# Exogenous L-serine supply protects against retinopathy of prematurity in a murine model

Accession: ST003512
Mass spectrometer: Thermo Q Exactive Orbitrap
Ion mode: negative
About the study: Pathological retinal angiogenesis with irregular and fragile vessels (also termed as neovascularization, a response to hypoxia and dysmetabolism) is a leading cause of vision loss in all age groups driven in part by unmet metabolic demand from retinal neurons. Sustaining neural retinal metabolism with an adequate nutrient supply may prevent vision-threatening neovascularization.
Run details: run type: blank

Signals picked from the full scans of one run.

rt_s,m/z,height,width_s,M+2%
303,83.010,1.0e4,12,-
303,226.532,7.8e3,10,-
304,226.091,1.3e4,61,-
304,353.958,1.1e4,21,-
304,293.890,9.5e3,24,-
306,133.998,1.7e4,60,-
306,143.047,1.0e4,36,-
306,245.078,8.3e3,8,-
307,83.038,1.1e4,16,-
307,462.310,9.8e3,45,-
307,129.032,8.7e3,24,-
307,906.126,8.6e3,12,-
307,162.041,8.4e3,7,-
308,230.067,1.1e4,115,-
308,143.081,1.0e4,19,-
308,248.114,7.0e3,12,-
310,156.030,1.0e4,12,-
310,227.092,1.0e4,16,-
310,327.190,8.3e3,9,-
310,174.961,7.2e3,7,-
311,217.834,1.8e4,24,-
311,69.917,1.1e4,35,-
311,254.078,1.1e4,12,-
311,148.086,8.9e3,21,-
312,112.984,1.1e4,15,-
312,208.933,8.0e3,7,-
314,176.928,1.2e4,24,-
314,221.029,1.1e4,55,-
314,143.070,1.0e4,11,-
314,341.205,9.3e3,7,-
314,234.931,9.1e3,9,-
314,157.314,8.9e3,20,-
315,134.046,2.1e4,30,-
315,513.164,1.9e4,9,-
315,233.923,1.6e4,48,-
315,78.385,1.6e4,40,-
315,684.221,9.9e3,11,-
315,187.216,8.3e3,99,-
316,94.996,2.4e4,50,-
316,401.076,1.5e4,16,-
316,129.054,1.2e4,55,-
316,305.125,1.0e4,19,-
316,471.116,9.3e3,9,-
316,396.864,8.2e3,8,-
316,119.039,7.0e3,20,-
316,76.981,5.8e3,18,-
318,198.864,1.1e4,36,-
318,168.080,6.6e3,11,-
319,205.831,1.4e4,26,-
319,279.110,1.2e4,15,-
319,210.912,9.3e3,10,-
319,186.085,8.5e3,10,-
321,74.023,8.0e3,11,-
322,223.871,3.0e4,8,-
323,108.046,7.7e3,11,-
325,72.992,1.5e4,20,-
325,254.088,9.8e3,13,-
325,238.072,8.4e3,12,-
327,231.942,2.1e4,13,-
327,135.988,1.9e4,12,-
327,249.889,1.1e4,5,-
327,243.898,1.0e4,11,-
327,194.947,6.7e3,9,-
329,211.945,2.0e4,12,-
329,161.912,1.7e4,9,-
329,277.000,1.5e4,22,-
329,162.938,1.4e4,13,-
329,84.709,1.4e4,11,-
329,238.057,1.3e4,13,-
329,240.072,1.2e4,11,-
329,293.099,1.2e4,8,-
329,273.109,1.1e4,13,-
329,191.106,1.0e4,41,-
329,204.933,9.1e3,22,-
329,239.852,7.6e3,12,-
329,226.531,7.1e3,14,-
330,152.918,2.8e4,16,-
330,222.062,2.2e4,13,-
330,210.924,9.7e3,9,-
330,150.049,8.6e3,20,-
330,316.920,8.0e3,8,-
330,255.158,7.4e3,47,-
331,339.926,2.8e4,13,-
331,104.016,2.1e4,12,-
331,236.077,1.9e4,13,-
331,235.974,1.5e4,19,-
331,126.066,1.4e4,54,-
331,396.145,1.3e4,17,-
331,203.075,1.2e4,74,-
331,254.115,1.1e4,57,-
331,227.092,1.1e4,15,-
331,144.019,1.0e4,18,-
331,162.041,9.9e3,36,-
331,188.020,9.8e3,7,-
331,200.041,9.7e3,8,-
331,132.029,9.4e3,44,-
331,244.094,8.9e3,15,-
331,175.071,8.9e3,9,-
331,165.065,8.7e3,17,-
331,231.087,8.6e3,11,-
331,162.053,7.7e3,27,-
331,145.039,7.1e3,12,-
331,93.019,6.9e3,16,-
331,424.176,6.8e3,15,-
333,208.926,2.7e4,8,-
333,121.989,2.3e4,8,-
333,210.948,1.7e4,13,-
333,279.083,1.4e4,16,-
333,78.384,1.3e4,37,-
333,226.057,1.2e4,8,-
333,156.030,8.7e3,16,-
333,97.003,7.6e3,19,-
333,145.014,6.7e3,10,-
335,277.999,9.0e3,12,-
335,168.080,6.9e3,9,-
337,87.044,2.7e4,21,-
337,257.934,1.5e4,5,-
337,161.883,1.4e4,20,-
337,176.954,1.0e4,14,-
337,163.111,9.7e3,73,-
337,271.094,9.3e3,14,-
337,100.682,8.2e3,12,-
338,204.999,3.2e4,277,-
338,267.885,2.9e4,13,-
338,265.887,2.2e4,17,-
338,85.039,1.1e4,38,-
338,86.032,9.0e3,16,-
338,574.945,9.0e3,8,-
338,299.147,8.3e3,16,-
338,183.030,7.6e3,16,-
338,255.305,6.0e3,17,-
339,87.007,9.5e3,17,-
339,151.983,8.8e3,12,-
341,267.232,1.0e4,43,-
341,276.099,9.0e3,41,-
341,209.057,8.3e3,24,-
341,327.189,6.8e3,9,-
345,148.086,1.1e4,32,-
345,186.085,8.9e3,16,-
347,258.110,9.1e3,16,-
347,89.023,7.8e3,7,-
348,107.015,2.7e4,30,-
348,204.933,8.8e3,12,-
348,256.119,8.5e3,21,-
350,124.006,1.1e4,13,-
350,194.972,9.7e3,12,-
350,166.097,8.8e3,26,-
351,280.130,9.6e3,34,-
351,188.064,9.3e3,30,-
351,283.130,8.8e3,10,-
351,279.099,7.9e3,10,-
351,132.083,6.9e3,24,-
351,145.014,6.6e3,8,-
352,186.066,1.6e4,22,-
352,259.094,1.3e4,26,-
352,121.027,1.2e4,30,-
352,96.019,1.2e4,22,-
352,629.249,1.1e4,105,-
352,198.041,1.1e4,13,-
352,157.313,1.1e4,89,-
352,130.930,1.0e4,32,-
352,271.094,1.0e4,10,-
352,83.010,1.0e4,16,-
352,100.681,1.0e4,43,-
352,221.103,9.7e3,17,-
352,129.032,8.8e3,22,-
352,91.013,7.6e3,30,-
352,120.031,7.3e3,8,-
354,268.094,1.8e4,26,-
354,244.083,1.7e4,29,-
354,203.067,1.6e4,9,-
354,217.108,1.5e4,26,-
354,256.094,1.5e4,70,-
354,144.019,1.4e4,17,-
354,279.110,1.1e4,20,-
354,108.046,1.1e4,5,-
354,280.094,1.1e4,30,-
354,82.048,1.1e4,12,-
354,97.003,1.0e4,26,-
354,167.035,1.0e4,8,-
354,153.077,1.0e4,5,-
354,462.306,9.5e3,74,-
354,150.049,8.7e3,21,-
354,335.901,8.6e3,12,-
354,201.096,8.3e3,36,-
354,906.112,8.1e3,21,-
354,78.354,7.5e3,52,-
354,153.029,7.4e3,12,-
354,131.008,6.9e3,9,-
354,209.057,6.3e3,10,-
355,107.055,2.7e4,8,-
355,84.708,1.2e4,29,-
355,219.098,8.1e3,16,-
355,159.008,6.3e3,18,-
356,69.917,1.2e4,45,-
356,110.071,1.1e4,16,-
356,103.029,1.1e4,24,-
356,265.119,1.0e4,16,-
356,111.038,1.0e4,21,-
356,189.040,1.0e4,41,-
356,173.056,9.7e3,24,-
356,195.087,9.3e3,34,-
356,109.003,9.2e3,29,-
356,171.030,9.2e3,29,-
356,291.110,7.6e3,20,-
356,210.912,7.1e3,18,-
358,184.069,1.2e4,12,-
358,109.060,1.0e4,29,-
358,129.091,9.5e3,25,-
358,119.039,9.4e3,18,-
358,258.098,9.2e3,26,-
358,91.045,7.3e3,8,-
358,102.008,7.1e3,21,-
359,94.996,2.3e4,20,-
359,83.038,1.1e4,9,-
360,107.055,3.3e4,46,-
360,132.032,1.0e4,12,-
360,227.092,1.0e4,37,-
360,218.975,8.9e3,26,-
360,93.019,8.0e3,11,-
362,284.125,1.2e4,38,-
362,109.060,7.7e3,5,-
363,194.972,9.8e3,12,-
364,144.019,8.0e3,5,-
364,172.087,6.4e3,11,-
364,213.096,5.1e3,7,-
366,327.189,9.7e3,18,-
366,153.029,8.2e3,12,-
366,221.103,7.4e3,12,-
367,121.028,1.4e4,39,-
367,188.020,7.0e3,9,-
368,112.984,6.8e3,8,-
368,122.966,6.7e3,11,-
369,134.046,2.4e4,36,-
369,135.969,9.6e3,15,-
369,335.901,8.9e3,25,-
369,574.928,7.8e3,7,-
371,116.958,6.4e3,19,-
372,118.992,8.4e3,90,-
373,78.385,1.2e4,71,-
373,207.828,8.0e3,13,-
373,308.125,6.2e3,15,-
375,263.104,9.3e3,33,-
375,195.938,9.0e3,17,-
375,183.010,8.9e3,84,-
375,106.003,8.9e3,25,-
375,337.897,8.4e3,11,-
375,168.080,7.8e3,21,-
375,209.082,7.4e3,9,-
375,69.891,6.0e3,12,-
376,485.132,2.4e4,36,-
376,513.164,2.0e4,104,-
376,72.992,8.4e3,8,-
376,396.863,8.1e3,21,-
376,277.143,7.9e3,19,-
376,209.057,7.5e3,15,-
376,238.072,6.6e3,8,-
377,309.152,8.7e3,20,-
377,906.122,6.3e3,16,-
379,136.862,8.4e3,8,-
379,332.883,8.4e3,17,-
379,178.097,7.9e3,30,-
379,353.214,7.4e3,16,-
379,131.008,7.4e3,12,-
379,132.083,6.4e3,16,-
379,109.060,5.8e3,22,-
379,226.531,5.1e3,17,-
380,311.900,9.6e3,12,-
380,125.053,5.6e3,8,-
381,281.114,7.6e3,7,-
383,150.996,1.3e4,67,-
383,188.020,9.2e3,12,-
383,69.917,6.4e3,9,-
383,198.953,6.1e3,11,-
384,188.938,8.5e3,32,-
384,337.183,8.2e3,31,-
384,158.058,6.8e3,5,-
384,136.990,6.3e3,12,-
385,358.879,8.6e3,9,-
385,294.887,8.4e3,30,-
387,140.985,1.4e4,13,-
387,313.174,1.3e4,67,-
387,188.964,1.2e4,24,-
387,471.117,1.1e4,25,-
387,109.003,1.0e4,8,-
387,172.998,6.4e3,16,-
388,499.148,2.6e4,96,-
388,198.863,1.2e4,57,-
388,254.219,7.2e3,7,-
389,139.013,7.8e3,13,-
389,238.109,7.6e3,14,-
389,172.915,6.8e3,25,-
391,139.997,1.6e4,17,-
391,117.927,1.5e4,13,-
391,134.042,1.3e4,25,-
391,115.577,1.1e4,45,-
391,226.091,1.0e4,35,-
391,258.109,9.7e3,15,-
391,124.006,9.3e3,18,-
391,293.178,8.5e3,12,-
391,185.110,7.1e3,8,-
392,221.931,1.2e4,40,-
392,123.038,1.2e4,37,-
392,93.027,1.2e4,27,-
392,267.232,1.1e4,36,-
392,122.966,8.7e3,16,-
392,311.294,8.6e3,67,-
392,293.126,6.5e3,11,-
392,166.097,5.9e3,11,-
393,105.032,1.2e4,25,-
393,88.489,1.1e4,55,-
393,203.067,1.1e4,21,-
393,85.039,1.1e4,22,-
393,296.125,1.0e4,29,-
393,110.071,8.0e3,16,-
393,162.041,7.1e3,11,-
395,211.080,1.7e4,16,-
395,258.920,1.6e4,224,-
395,294.110,1.5e4,19,-
395,149.034,1.4e4,27,-
395,209.057,1.3e4,19,-
395,144.019,1.2e4,39,-
395,165.040,1.2e4,11,-
395,188.064,1.1e4,11,-
395,265.119,1.1e4,27,-
395,221.103,1.1e4,17,-
395,125.053,1.0e4,23,-
395,109.060,1.0e4,14,-
395,96.019,9.7e3,11,-
395,280.130,9.6e3,14,-
395,69.917,9.6e3,48,-
395,83.037,9.5e3,21,-
395,91.045,9.1e3,11,-
395,232.119,7.7e3,24,-
396,94.996,2.4e4,35,-
396,78.385,1.3e4,31,-
396,327.190,9.1e3,14,-
396,119.039,8.0e3,49,-
396,76.981,7.7e3,23,-
398,281.114,9.7e3,16,-
398,280.094,9.0e3,34,-
398,238.072,8.9e3,16,-
399,153.065,1.7e4,16,-
399,241.119,1.5e4,39,-
399,162.029,1.4e4,17,-
399,273.109,1.2e4,17,-
399,145.039,1.1e4,18,-
399,235.072,1.1e4,11,-
399,203.075,1.1e4,27,-
399,194.972,1.0e4,15,-
399,236.093,1.0e4,24,-
399,276.099,9.8e3,22,-
399,134.042,9.6e3,11,-
399,217.091,9.5e3,26,-
399,279.110,8.8e3,14,-
399,229.091,8.0e3,11,-
400,107.015,2.9e4,29,-
400,228.099,1.3e4,53,-
400,165.040,1.3e4,7,-
400,173.057,1.2e4,19,-
400,178.080,1.2e4,34,-
400,271.094,1.1e4,18,-
400,153.029,8.9e3,10,-
400,150.049,8.8e3,14,-
403,73.028,2.6e4,19,-
403,134.046,1.8e4,63,-
403,103.039,1.4e4,133,-
403,84.708,1.4e4,20,-
403,99.055,9.4e3,29,-
403,185.065,9.3e3,26,-
403,178.097,9.2e3,11,-
403,121.003,9.1e3,27,-
403,83.037,6.7e3,25,-
404,145.058,1.4e4,32,-
404,134.042,1.2e4,28,-
404,258.098,1.1e4,31,-
404,132.031,9.4e3,39,-
404,69.917,9.1e3,87,-
404,97.003,9.0e3,13,-
404,86.031,8.6e3,5,-
404,76.981,8.0e3,19,-
404,100.681,7.5e3,7,-
407,216.829,9.2e3,43,-
407,210.930,6.8e3,9,-
408,265.147,1.9e4,158,-
408,396.863,8.9e3,23,-
408,118.992,8.2e3,152,-
408,220.177,8.2e3,13,-
408,115.039,6.9e3,28,-
408,78.354,6.2e3,19,-
410,310.034,2.4e4,16,-
410,164.034,8.6e3,24,-
410,163.111,7.0e3,15,-
411,134.865,6.8e3,15,-
412,191.018,2.6e4,16,-
412,94.962,2.5e4,28,-
412,327.190,1.1e4,19,-
412,96.968,6.6e3,32,-
412,136.862,6.5e3,32,-
412,126.055,5.4e3,9,-
